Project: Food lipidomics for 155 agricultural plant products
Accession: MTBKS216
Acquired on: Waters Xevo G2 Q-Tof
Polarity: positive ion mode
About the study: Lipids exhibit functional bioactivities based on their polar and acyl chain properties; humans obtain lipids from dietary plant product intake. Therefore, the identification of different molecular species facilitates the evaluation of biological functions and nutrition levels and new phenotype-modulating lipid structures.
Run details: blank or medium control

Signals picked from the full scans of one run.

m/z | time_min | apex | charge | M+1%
811.756 | 8.23 | 2.7e2 | - | -
850.767 | 8.24 | 3.4e2 | - | -
209.079 | 8.24 | 3.3e2 | - | -
872.778 | 8.24 | 2.6e2 | - | -
251.128 | 8.24 | 2.2e2 | - | -
794.716 | 8.24 | 1.8e2 | - | -
167.031 | 8.24 | 2.8e2 | - | -
913.798 | 8.24 | 2.3e2 | 1 | 48
835.744 | 8.25 | 3.3e2 | - | -
809.762 | 8.25 | 3.2e2 | - | -
198.156 | 8.25 | 3.0e2 | - | -
129.102 | 8.25 | 2.5e2 | - | -
427.378 | 8.25 | 5.8e2 | - | -
810.741 | 8.25 | 2.9e2 | - | -
822.737 | 8.25 | 2.6e2 | - | -
912.812 | 8.25 | 2.4e2 | - | -
155.106 | 8.25 | 1.8e2 | - | -
151.124 | 8.25 | 4.5e2 | - | -
125.108 | 8.25 | 2.1e2 | - | -
199.169 | 8.25 | 2.0e2 | - | -
798.762 | 8.25 | 1.8e2 | - | -
170.157 | 8.25 | 1.8e2 | - | -
450.357 | 8.26 | 4.1e2 | - | -
197.155 | 8.26 | 2.3e2 | - | -
199.174 | 8.26 | 1.9e2 | - | -
137.108 | 8.26 | 3.5e2 | - | -
156.116 | 8.26 | 3.2e2 | - | -
872.760 | 8.26 | 2.6e2 | - | -
167.035 | 8.27 | 5.0e2 | - | -
873.790 | 8.27 | 4.6e2 | - | -
125.110 | 8.28 | 2.4e2 | - | -
450.352 | 8.28 | 2.0e2 | - | -
427.372 | 8.28 | 3.8e2 | - | -
279.159 | 8.29 | 4.8e2 | - | -
808.752 | 8.29 | 4.5e2 | - | -
171.131 | 8.29 | 3.1e2 | - | -
850.787 | 8.29 | 2.7e2 | - | -
851.779 | 8.29 | 2.6e2 | - | -
834.745 | 8.29 | 5.0e2 | - | -
864.808 | 8.29 | 3.5e2 | - | -
801.683 | 8.29 | 2.6e2 | - | -
241.198 | 8.29 | 2.5e2 | - | -
898.759 | 8.29 | 4.8e2 | - | -
156.136 | 8.29 | 1.6e2 | - | -
823.746 | 8.30 | 4.7e2 | - | -
228.201 | 8.30 | 2.2e2 | - | -
265.145 | 8.30 | 1.9e2 | - | -
912.795 | 8.30 | 3.2e2 | - | -
142.122 | 8.31 | 4.0e2 | - | -
171.138 | 8.31 | 3.8e2 | - | -
863.776 | 8.31 | 3.1e2 | - | -
139.124 | 8.31 | 4.9e2 | - | -
301.221 | 8.31 | 2.4e2 | - | -
129.098 | 8.32 | 4.4e2 | - | -
301.216 | 8.32 | 2.8e2 | - | -
305.259 | 8.32 | 2.8e2 | - | -
114.096 | 8.32 | 2.8e2 | - | -
199.174 | 8.32 | 2.7e2 | - | -
209.154 | 8.32 | 2.2e2 | - | -
338.344 | 8.32 | 3.9e2 | - | -
167.041 | 8.32 | 3.5e2 | - | -
111.091 | 8.32 | 1.6e2 | - | -
846.765 | 8.33 | 3.8e2 | - | -
837.778 | 8.33 | 3.3e2 | - | -
158.157 | 8.33 | 2.7e2 | - | -
838.737 | 8.33 | 2.6e2 | - | -
837.754 | 8.33 | 6.0e2 | - | -
801.706 | 8.33 | 5.9e2 | - | -
392.286 | 8.33 | 5.3e2 | - | -
226.184 | 8.33 | 2.7e2 | - | -
139.122 | 8.33 | 2.7e2 | - | -
207.152 | 8.33 | 2.1e2 | - | -
243.021 | 8.33 | 1.8e2 | - | -
848.753 | 8.33 | 1.6e2 | - | -
801.689 | 8.34 | 3.2e2 | - | -
836.756 | 8.34 | 2.5e2 | - | -
209.082 | 8.34 | 3.0e2 | - | -
836.785 | 8.34 | 2.5e2 | 1 | 62
863.780 | 8.34 | 2.0e2 | - | -
191.068 | 8.34 | 1.8e2 | - | -
876.792 | 8.35 | 4.0e2 | - | -
155.116 | 8.35 | 3.6e2 | - | -
798.761 | 8.35 | 3.4e2 | - | -
139.127 | 8.35 | 2.2e2 | - | -
450.355 | 8.35 | 4.2e2 | - | -
151.119 | 8.35 | 4.0e2 | - | -
864.788 | 8.35 | 3.6e2 | 1 | 31
279.162 | 8.35 | 3.1e2 | - | -
165.141 | 8.35 | 2.8e2 | - | -
251.175 | 8.35 | 1.8e2 | - | -
198.157 | 8.35 | 1.9e2 | - | -
156.139 | 8.35 | 1.7e2 | - | -
199.170 | 8.36 | 4.0e2 | - | -
839.800 | 8.36 | 3.0e2 | - | -
864.815 | 8.36 | 2.4e2 | - | -
234.054 | 8.36 | 2.0e2 | - | -
824.770 | 8.37 | 4.8e2 | - | -
279.156 | 8.37 | 5.4e2 | 1 | 27
866.792 | 8.37 | 2.3e2 | - | -
184.148 | 8.37 | 2.0e2 | - | -
155.120 | 8.38 | 5.3e2 | - | -
183.150 | 8.38 | 4.4e2 | - | -
301.214 | 8.38 | 3.5e2 | - | -
153.131 | 8.38 | 2.3e2 | - | -
170.155 | 8.38 | 1.8e2 | - | -
427.376 | 8.39 | 5.6e2 | - | -
129.109 | 8.39 | 2.8e2 | - | -
338.337 | 8.39 | 5.1e2 | - | -
183.142 | 8.40 | 4.8e2 | - | -
151.125 | 8.40 | 4.8e2 | - | -
850.780 | 8.40 | 3.2e2 | - | -
207.158 | 8.40 | 2.7e2 | - | -
938.829 | 8.40 | 1.8e2 | - | -
301.208 | 8.40 | 3.7e2 | - | -
158.156 | 8.40 | 3.4e2 | - | -
824.756 | 8.41 | 5.5e2 | - | -
450.357 | 8.41 | 5.1e2 | - | -
413.264 | 8.41 | 2.7e2 | - | -
195.119 | 8.41 | 1.7e2 | - | -
167.035 | 8.41 | 3.7e2 | - | -
836.774 | 8.41 | 3.5e2 | - | -
1204.319 | 8.41 | 2.3e2 | - | -
810.753 | 8.41 | 5.8e2 | - | -
865.817 | 8.41 | 2.5e2 | - | -
171.133 | 8.41 | 2.0e2 | - | -
964.831 | 8.41 | 1.8e2 | - | -
413.271 | 8.41 | 1.7e2 | - | -
782.722 | 8.41 | 1.7e2 | - | -
198.164 | 8.42 | 1.7e2 | - | -
427.386 | 8.42 | 4.2e2 | - | -
219.176 | 8.42 | 1.6e2 | - | -
151.122 | 8.43 | 3.8e2 | - | -
125.109 | 8.43 | 2.7e2 | - | -
279.156 | 8.43 | 4.6e2 | - | -
863.776 | 8.43 | 4.0e2 | 1 | 88
867.811 | 8.43 | 3.5e2 | - | -
796.733 | 8.43 | 3.1e2 | - | -
251.183 | 8.44 | 3.2e2 | - | -
287.226 | 8.44 | 2.1e2 | - | -
155.108 | 8.44 | 2.0e2 | - | -
217.112 | 8.44 | 1.9e2 | - | -
142.125 | 8.44 | 1.8e2 | - | -
849.775 | 8.44 | 4.2e2 | - | -
167.032 | 8.44 | 4.2e2 | - | -
128.107 | 8.44 | 3.8e2 | - | -
865.798 | 8.44 | 2.5e2 | - | -
827.714 | 8.44 | 1.9e2 | - | -
170.152 | 8.44 | 1.8e2 | - | -
283.206 | 8.44 | 1.8e2 | - | -
251.122 | 8.44 | 2.3e2 | - | -
338.339 | 8.45 | 3.0e2 | - | -
142.122 | 8.45 | 4.0e2 | - | -
338.346 | 8.45 | 2.7e2 | - | -
129.104 | 8.45 | 2.5e2 | - | -
768.703 | 8.45 | 2.0e2 | - | -
149.025 | 8.46 | 5.9e2 | - | -
427.367 | 8.46 | 4.2e2 | - | -
864.806 | 8.46 | 5.3e2 | - | -
891.795 | 8.46 | 4.1e2 | - | -
114.092 | 8.46 | 1.8e2 | - | -
147.939 | 8.47 | 2.9e2 | - | -
890.821 | 8.47 | 2.2e2 | - | -
864.746 | 8.47 | 2.0e2 | - | -
427.377 | 8.48 | 3.7e2 | - | -
892.809 | 8.48 | 2.4e2 | - | -
413.261 | 8.48 | 2.3e2 | - | -
195.122 | 8.48 | 2.1e2 | - | -
111.096 | 8.48 | 1.7e2 | - | -
852.770 | 8.48 | 5.3e2 | - | -
183.143 | 8.48 | 3.9e2 | - | -
139.126 | 8.48 | 2.2e2 | - | -
436.350 | 8.48 | 1.8e2 | - | -
863.769 | 8.48 | 5.0e2 | - | -
796.742 | 8.49 | 2.8e2 | - | -
877.805 | 8.49 | 2.4e2 | - | -
128.104 | 8.49 | 1.7e2 | - | -
851.774 | 8.49 | 5.0e2 | - | -
198.154 | 8.49 | 3.0e2 | - | -
155.118 | 8.49 | 2.7e2 | - | -
234.059 | 8.49 | 1.8e2 | - | -
207.163 | 8.50 | 4.3e2 | - | -
392.288 | 8.50 | 4.0e2 | - | -
427.393 | 8.51 | 2.4e2 | - | -
137.106 | 8.51 | 2.2e2 | - | -
428.381 | 8.51 | 1.7e2 | - | -
1144.370 | 8.52 | 5.1e2 | 1 | 97
838.785 | 8.52 | 3.6e2 | - | -
876.796 | 8.52 | 2.7e2 | - | -
1142.364 | 8.52 | 4.3e2 | - | -
231.155 | 8.52 | 3.0e2 | - | -
782.738 | 8.52 | 2.4e2 | - | -
890.824 | 8.53 | 2.4e2 | - | -
170.148 | 8.53 | 2.1e2 | - | -
165.139 | 8.53 | 1.9e2 | - | -
158.157 | 8.53 | 1.7e2 | - | -
285.222 | 8.53 | 1.7e2 | - | -
156.134 | 8.53 | 1.7e2 | - | -
889.785 | 8.53 | 1.6e2 | - | -
149.018 | 8.53 | 5.6e2 | - | -
1147.369 | 8.53 | 4.3e2 | - | -
